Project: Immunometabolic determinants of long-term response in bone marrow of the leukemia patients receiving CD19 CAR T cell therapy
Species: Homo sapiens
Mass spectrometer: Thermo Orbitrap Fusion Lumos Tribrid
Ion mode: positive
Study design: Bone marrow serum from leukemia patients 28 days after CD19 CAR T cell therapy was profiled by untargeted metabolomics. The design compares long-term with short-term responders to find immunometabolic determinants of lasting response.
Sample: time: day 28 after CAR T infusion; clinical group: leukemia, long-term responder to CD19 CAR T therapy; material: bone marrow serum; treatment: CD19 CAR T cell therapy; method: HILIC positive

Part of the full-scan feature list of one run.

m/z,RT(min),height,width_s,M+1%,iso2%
217.105,5.69,2.0e5,14,-,-
260.186,5.70,9.9e5,5,14,-
417.240,5.70,9.4e5,3,17,-
337.274,5.70,8.7e5,3,19,-
435.251,5.70,5.5e5,3,23,-
452.277,5.70,4.1e5,3,29,-
125.107,5.71,9.1e5,8,-,-
393.240,5.71,5.8e5,3,22,-
80.131,5.71,4.4e5,28,-,-
313.274,5.71,3.2e5,4,-,-
428.277,5.71,1.7e5,2,-,-
113.046,5.71,1.6e5,12,-,-
170.129,5.72,7.4e5,15,9,-
138.055,5.72,2.1e5,7,-,-
236.176,5.72,2.1e5,6,-,-
116.071,5.72,1.7e5,22,-,-
140.002,5.73,1.0e6,13,-,-
130.061,5.73,6.6e5,6,-,-
269.226,5.73,2.8e5,4,-,-
274.201,5.73,2.5e5,5,-,-
197.128,5.73,2.2e5,15,-,-
99.092,5.73,1.9e5,9,-,-
178.287,5.73,1.7e5,7,-,-
284.147,5.74,1.7e6,5,10,-
264.049,5.74,2.8e5,4,-,-
153.041,5.74,2.1e5,5,-,-
227.091,5.74,1.7e5,4,-,-
139.988,5.74,1.6e5,16,-,-
124.087,5.75,1.5e6,5,-,-
240.102,5.75,1.3e6,9,18,-
118.086,5.75,4.5e5,2,-,-
476.277,5.75,3.4e5,3,-,-
234.197,5.75,2.0e5,10,-,-
158.154,5.76,1.6e6,4,-,-
416.316,5.76,1.5e6,3,33,-
472.303,5.76,1.3e6,2,23,-
199.001,5.76,7.7e5,22,-,-
467.348,5.76,6.7e5,3,30,-
339.268,5.76,4.0e5,3,-,-
508.374,5.76,3.0e5,4,-,-
419.256,5.76,2.1e5,3,-,-
119.126,5.76,2.0e5,20,-,-
438.298,5.76,1.8e5,3,-,-
100.112,5.76,1.7e5,21,-,-
479.229,5.76,1.7e5,2,-,-
181.029,5.77,6.7e5,15,9,-
526.264,5.78,1.2e6,2,29,-
463.233,5.78,7.7e5,3,-,-
151.087,5.78,7.3e5,3,-,-
178.290,5.78,5.5e5,3,-,-
271.166,5.78,2.9e5,3,-,-
302.196,5.78,2.2e5,4,-,-
74.098,5.78,1.8e5,11,-,-
457.234,5.79,2.3e5,3,-,-
435.251,5.79,2.2e5,2,-,-
332.243,5.80,1.1e6,3,-,-
299.139,5.80,9.1e5,3,20,-
585.271,5.80,5.8e5,4,36,-
207.207,5.81,8.0e5,2,-,-
88.076,5.81,3.8e5,9,-,-
102.976,5.81,3.0e5,4,-,-
178.287,5.81,2.9e5,2,-,-
393.240,5.81,2.8e5,3,-,-
72.081,5.81,2.2e5,5,-,-
243.184,5.82,5.1e5,2,-,-
190.050,5.82,2.4e5,2,-,-
245.181,5.82,1.7e5,2,-,-
433.314,5.83,4.9e5,2,-,-
148.114,5.83,1.7e5,5,-,-
494.285,5.84,2.5e5,5,-,-
129.102,5.85,7.2e5,2,-,-
347.168,5.85,2.0e5,2,-,-
170.129,5.85,1.9e5,3,-,-
554.905,5.85,1.8e5,14,-,-
111.055,5.86,1.6e6,8,6,-
140.002,5.86,1.0e6,7,-,-
120.081,5.86,7.4e5,3,13,-
458.348,5.86,3.4e5,3,-,-
537.879,5.86,2.9e5,20,-,-
92.037,5.86,1.7e5,11,-,-
80.948,5.86,1.6e5,2,-,-
532.251,5.87,7.6e5,7,33,-
291.070,5.87,7.1e5,2,-,-
156.984,5.87,2.8e5,3,-,-
261.068,5.87,2.5e5,9,17,-
220.108,5.87,2.2e5,3,-,-
152.047,5.87,2.2e5,3,-,-
294.134,5.87,2.0e5,5,-,-
327.141,5.87,1.9e5,3,-,-
444.379,5.87,1.8e5,3,-,-
301.119,5.88,2.2e5,8,-,-
490.207,5.88,2.1e5,3,-,-
180.102,5.88,1.9e5,5,-,-
269.088,5.89,1.0e6,5,10,-
328.143,5.89,1.8e5,3,-,-
114.066,5.91,3.8e5,2,-,-
85.076,5.91,2.5e5,4,-,-
83.060,5.93,6.0e5,7,-,-
81.045,5.93,4.3e5,5,-,-
456.332,5.93,1.9e5,3,31,-
115.087,5.94,2.7e5,4,-,-
141.999,5.95,2.3e5,5,-,-
265.177,5.97,1.5e6,6,12,-
88.076,5.97,3.3e5,7,-,-
207.124,5.97,3.1e5,5,10,-
206.140,5.97,3.1e5,6,13,-
118.086,5.97,3.1e5,6,-,-
74.060,5.97,2.5e5,3,-,-
165.113,5.97,1.6e5,11,-,-
170.129,5.99,3.6e5,5,8,-
156.113,6.00,3.9e5,3,-,-
122.096,6.00,3.2e5,10,11,-
102.128,6.02,2.2e5,15,-,-
304.212,6.05,9.0e5,3,16,-
106.086,6.05,3.2e5,11,-,-
391.054,6.05,1.7e5,8,-,-
177.044,6.06,1.2e6,8,-,-
713.067,6.06,1.1e6,10,9,82
179.041,6.06,1.0e6,8,-,-
711.069,6.06,9.5e5,9,10,-
338.050,6.06,7.6e5,9,-,-
285.047,6.06,7.1e5,8,-,-
717.060,6.06,5.3e5,8,8,39
709.072,6.06,4.8e5,9,10,-
287.044,6.06,4.2e5,8,-,-
283.050,6.06,4.1e5,8,-,-
181.038,6.06,3.5e5,8,-,-
336.053,6.06,3.4e5,8,-,-
446.054,6.06,1.9e5,10,36,62
339.049,6.06,1.8e5,8,-,-
444.057,6.06,1.7e5,8,45,-
340.047,6.07,6.0e5,9,-,-
342.044,6.07,2.2e5,8,-,-
246.170,6.09,1.5e6,6,13,-
208.116,6.09,7.3e5,5,9,-
207.113,6.09,5.9e5,5,-,-
74.096,6.11,1.8e6,4,-,-
144.982,6.11,8.8e5,10,4,45
124.076,6.11,2.7e5,4,-,-
124.087,6.12,8.1e5,3,-,-
111.055,6.12,3.6e5,9,-,-
464.191,6.12,3.4e5,3,27,-
122.096,6.12,3.2e5,51,-,-
130.050,6.13,6.2e5,2,-,-
80.131,6.13,4.3e5,3,-,-
81.045,6.13,3.9e5,5,-,-
84.044,6.13,2.7e5,3,-,-
86.096,6.13,2.5e5,4,-,-
97.076,6.13,2.3e5,4,-,-
126.136,6.14,7.1e5,13,-,-
83.060,6.14,6.7e5,5,-,-
117.048,6.14,2.4e5,3,-,-
74.060,6.14,2.3e5,10,-,-
603.293,6.15,2.1e5,3,33,-
361.274,6.15,2.0e5,3,28,-
149.107,6.15,1.7e5,4,-,-
81.045,6.16,4.2e5,11,-,-
117.113,6.16,1.8e5,3,-,-
316.096,6.18,4.0e5,4,-,-
196.060,6.18,2.8e5,2,-,-
199.101,6.19,1.3e6,8,9,6
246.124,6.19,6.1e5,4,15,-
182.075,6.19,4.8e5,7,10,-
152.071,6.20,3.0e5,9,-,-
192.102,6.20,2.5e5,3,-,-
244.154,6.21,6.6e5,4,11,-
130.050,6.21,5.1e5,2,-,-
287.100,6.21,5.0e5,2,13,-
285.006,6.21,2.7e5,3,-,-
144.102,6.21,2.5e5,6,-,-
283.008,6.21,2.2e5,4,-,-
146.118,6.21,2.1e5,6,-,-
323.171,6.21,2.1e5,2,-,-
90.091,6.21,1.6e5,16,-,-
509.335,6.22,2.5e5,2,-,-
86.096,6.24,9.4e5,3,-,-
106.086,6.24,7.9e5,4,-,-
310.165,6.24,2.8e5,4,-,-
157.975,6.25,1.9e5,11,-,-
124.087,6.26,8.5e5,8,-,-
532.251,6.26,7.0e5,44,38,-
101.071,6.26,3.3e5,2,-,-
152.047,6.26,2.2e5,25,-,-
199.001,6.27,8.3e5,11,-,-
114.066,6.27,3.4e5,12,-,-
149.096,6.27,3.0e5,26,-,-
100.112,6.27,2.1e5,12,-,-
253.105,6.27,1.8e5,19,-,-
166.086,6.28,4.4e5,4,-,-
299.139,6.28,3.4e5,12,20,-
200.997,6.28,3.3e5,11,-,-
156.984,6.28,2.7e5,12,-,-
99.067,6.28,2.5e5,9,-,-
139.988,6.28,1.6e5,11,-,-
134.118,6.29,5.0e5,4,-,-
223.118,6.29,1.7e5,8,-,-
124.087,6.30,7.9e5,6,-,-
88.051,6.30,3.3e5,6,-,-
444.380,6.30,2.7e5,20,-,-
537.879,6.30,2.2e5,12,-,-
